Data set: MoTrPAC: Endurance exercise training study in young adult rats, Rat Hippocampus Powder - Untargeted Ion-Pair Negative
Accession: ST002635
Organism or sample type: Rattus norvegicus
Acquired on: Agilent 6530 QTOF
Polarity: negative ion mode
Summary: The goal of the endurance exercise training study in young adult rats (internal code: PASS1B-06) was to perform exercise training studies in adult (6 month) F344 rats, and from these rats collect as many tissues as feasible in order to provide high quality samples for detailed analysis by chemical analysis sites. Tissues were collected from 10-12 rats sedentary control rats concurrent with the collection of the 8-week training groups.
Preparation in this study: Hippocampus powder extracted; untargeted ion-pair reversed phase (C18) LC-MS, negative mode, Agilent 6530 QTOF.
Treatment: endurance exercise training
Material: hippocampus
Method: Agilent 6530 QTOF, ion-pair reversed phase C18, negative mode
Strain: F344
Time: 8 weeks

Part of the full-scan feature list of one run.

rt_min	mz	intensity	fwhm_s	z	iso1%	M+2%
6.72	1194.994	2.5e3	7	1	44	41
6.72	1007.007	2.3e3	8	-	-	-
6.72	1163.053	1.9e3	7	-	-	-
6.72	813.011	1.8e3	7	-	-	-
6.72	650.958	1.7e3	7	-	-	-
6.72	994.983	1.7e3	7	-	-	-
6.72	461.047	1.5e3	6	-	-	-
6.72	1104.984	1.5e3	8	-	-	-
6.72	1028.986	1.4e3	7	-	-	-
6.72	1130.958	1.2e3	5	-	-	-
6.72	595.023	1.2e3	7	-	-	-
6.72	942.934	1.2e3	8	-	-	-
6.72	914.983	1.1e3	4	-	-	-
6.72	1106.975	1.1e3	5	-	-	-
6.73	897.009	4.4e3	6	1	28	-
6.73	1016.967	4.0e3	7	1	26	-
6.73	1179.019	3.8e3	5	-	-	-
6.73	918.991	3.6e3	7	1	24	-
6.73	1185.035	3.5e3	6	1	37	-
6.73	746.977	3.3e3	7	-	-	-
6.73	78.960	3.3e3	9	-	-	-
6.73	1075.037	2.7e3	5	-	-	-
6.73	1069.021	2.4e3	5	-	-	-
6.73	822.971	2.2e3	8	-	-	-
6.73	940.973	2.0e3	8	-	-	-
6.73	1001.002	1.7e3	7	-	-	-
6.73	570.954	1.6e3	7	-	-	-
6.73	742.966	1.6e3	7	-	-	-
6.73	936.964	1.5e3	6	-	-	-
6.73	1051.948	1.4e3	14	-	-	-
6.73	1108.982	1.3e3	6	-	-	-
6.73	592.936	1.2e3	6	-	-	-
6.73	1060.932	1.1e3	8	-	-	-
6.73	1132.973	1.1e3	7	-	-	-
6.73	901.023	1.0e3	11	-	-	-
6.73	685.050	1.0e3	6	-	-	-
6.75	656.973	4.2e3	9	-	-	-
6.75	634.992	4.1e3	9	-	-	-
6.75	552.984	4.0e3	8	-	-	-
6.75	1022.982	3.9e3	8	1	26	29
6.75	1112.987	3.5e3	7	1	30	-
6.75	1118.999	2.2e3	7	-	-	-
6.75	440.992	2.1e3	9	-	-	-
6.75	1188.979	1.7e3	6	-	-	-
6.75	1126.970	1.2e3	6	-	-	-
6.75	570.281	1.2e3	8	-	-	-
6.75	1032.065	1.0e3	6	-	-	-
6.77	850.969	3.7e3	9	1	20	-
6.77	1038.947	2.7e3	9	1	30	-
6.77	844.955	2.1e3	9	-	-	-
6.77	647.013	1.9e3	10	-	-	-
6.77	574.966	1.8e3	8	-	-	-
6.77	866.936	1.7e3	8	-	-	-
6.77	477.015	1.6e3	10	-	-	-
6.77	672.943	1.6e3	8	-	-	-
6.77	666.058	1.5e3	8	-	-	-
6.77	471.001	1.5e3	9	-	-	-
6.77	398.941	1.5e3	4	-	-	-
6.77	1134.969	1.5e3	7	1	61	-
6.77	1136.931	1.4e3	7	-	-	-
6.77	754.951	1.3e3	9	-	-	-
6.77	1128.957	1.1e3	8	-	-	-
6.78	752.995	2.7e3	8	-	-	-
6.78	1044.965	2.1e3	8	-	-	-
6.78	484.958	1.8e3	9	-	-	-
6.78	946.991	1.8e3	6	-	-	-
6.78	678.955	1.4e3	8	-	-	-
6.78	664.992	1.1e3	8	-	-	-
6.78	1158.908	1.0e3	6	-	-	-
6.80	389.097	2.8e3	6	-	-	-
6.80	1037.932	1.3e3	17	-	-	-
6.80	341.006	1.2e3	8	-	-	-
6.82	516.040	4.6e3	6	-	-	-
6.82	1017.117	4.5e3	4	-	-	-
6.82	688.052	3.6e3	3	-	-	-
6.82	770.060	3.1e3	4	-	-	-
6.82	986.033	2.8e3	3	-	-	-
6.82	1039.097	2.3e3	5	-	-	-
6.83	1158.204	4.5e3	3	1	65	-
6.83	1130.203	4.0e3	7	1	44	-
6.83	1023.131	3.6e3	4	-	-	-
6.83	588.088	2.9e3	4	-	-	-
6.83	1170.162	2.8e3	8	-	-	-
6.83	841.092	2.6e3	8	1	50	75
6.83	921.097	2.3e3	4	-	-	-
6.83	851.117	2.2e3	4	-	-	-
6.83	1172.158	2.2e3	8	-	-	-
6.83	580.122	2.1e3	6	-	-	-
6.83	534.009	2.0e3	4	-	-	-
6.83	1192.141	2.0e3	11	-	-	-
6.83	1148.180	1.8e3	9	-	-	-
6.83	1035.089	1.7e3	6	-	-	-
6.83	300.049	1.7e3	24	-	-	-
6.83	1154.190	1.6e3	7	-	-	-
6.83	1096.121	1.4e3	14	-	-	-
6.83	324.087	1.3e3	18	-	-	-
6.83	679.103	1.3e3	4	-	-	-
6.83	1182.193	1.2e3	12	-	-	-
6.83	1150.177	1.2e3	7	1	113	-
6.83	1194.145	1.1e3	10	-	-	-
